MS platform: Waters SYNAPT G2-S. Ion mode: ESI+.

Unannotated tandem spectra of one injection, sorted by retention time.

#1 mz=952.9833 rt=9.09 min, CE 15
* 622.5629 45
* 864.4920 64
* 871.0020 100
* 879.4302 55
* 894.4405 68
* 894.6685 46
* 895.9008 57
* 902.8002 50
* 931.6721 58
* 938.6639 52
* 943.5049 46
* 944.8013 50
* 945.4545 83
* 948.1760 69

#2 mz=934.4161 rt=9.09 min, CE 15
* 708.1284 66
* 758.3773 70
* 786.5062 100
* 846.9937 58
* 850.4385 44
* 867.8033 51
* 877.8123 63
* 883.1946 47
* 884.0190 56
* 907.7588 51
* 921.7200 51
* 922.1376 94
* 930.6754 47
* 931.6634 51

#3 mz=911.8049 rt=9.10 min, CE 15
* 120.0815 44
* 214.2616 68
* 553.3093 42
* 754.3036 49
* 807.1849 40
* 828.0787 40
* 834.4467 49
* 835.9665 70
* 838.1467 54
* 846.1112 45
* 856.8305 49
* 870.5430 67
* 896.1265 41
* 908.8616 100

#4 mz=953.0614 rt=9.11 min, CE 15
* 99.9066 62
* 232.2358 70
* 816.1859 77
* 853.2282 71
* 859.4102 98
* 864.7576 79
* 864.9397 62
* 877.9148 73
* 887.8766 87
* 904.5596 79
* 907.2025 100
* 916.0606 90
* 933.3174 73
* 943.4808 86

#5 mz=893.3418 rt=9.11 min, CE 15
* 86.0967 53
* 129.1018 65
* 790.7908 74
* 792.2379 75
* 807.2664 84
* 809.6749 46
* 828.2709 65
* 840.5173 42
* 876.0175 46
* 879.3989 78
* 885.5452 82
* 888.2411 63
* 891.3353 100
* 891.6570 59

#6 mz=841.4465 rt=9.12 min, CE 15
* 86.0977 63
* 707.5652 95
* 717.4276 55
* 776.4063 56
* 797.9796 67
* 810.7262 89
* 819.2513 74
* 823.6091 64
* 828.1479 58
* 830.6974 72
* 831.4990 68
* 838.8308 55
* 839.7344 56
* 839.9452 100

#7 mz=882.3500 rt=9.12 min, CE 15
* 201.1552 77
* 726.2408 34
* 762.3125 34
* 786.8651 100
* 812.0202 38
* 823.5385 60
* 825.3094 33
* 838.4290 43
* 844.7471 64
* 850.0407 57
* 855.5635 33
* 877.2829 51
* 879.8492 35
* 880.4355 48

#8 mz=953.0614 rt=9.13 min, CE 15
* 129.1024 38
* 784.0517 60
* 824.5464 44
* 894.8782 75
* 932.4961 38
* 933.8159 100
* 938.5448 37
* 939.1688 47
* 941.6965 40
* 944.1949 37
* 948.8920 42
* 949.6107 37
* 950.2578 36
* 951.1683 46

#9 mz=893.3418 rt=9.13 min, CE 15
* 84.0805 65
* 86.0966 100
* 120.0825 72
* 129.1034 67
* 136.0768 59
* 707.8536 70
* 817.0528 89
* 839.9062 70
* 866.2518 56
* 879.1606 85
* 885.0981 81
* 888.9584 74
* 889.4736 62
* 891.6570 91

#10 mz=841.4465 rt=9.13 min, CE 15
* 120.0816 88
* 129.1025 100
* 699.3924 52
* 744.4417 69
* 796.0177 61
* 797.8696 48
* 806.7768 56
* 815.6802 46
* 820.8991 66
* 823.2227 46
* 824.3136 51
* 826.9344 47
* 833.9255 52
* 837.0223 75

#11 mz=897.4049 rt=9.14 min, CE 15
* 84.0828 46
* 129.1040 48
* 176.8065 100
* 775.0012 99
* 815.4495 48
* 823.3989 46
* 831.0110 41
* 852.1873 51
* 864.0337 60
* 871.7797 51
* 875.3130 44
* 881.6035 83
* 894.9150 43
* 895.3429 70

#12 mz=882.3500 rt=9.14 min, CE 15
* 784.4810 66
* 798.0640 60
* 800.4869 95
* 811.4996 93
* 828.4371 74
* 834.3548 59
* 838.5552 79
* 842.1345 59
* 853.2103 62
* 860.9396 69
* 872.5084 100
* 878.9510 86
* 879.5092 91
* 880.1365 75
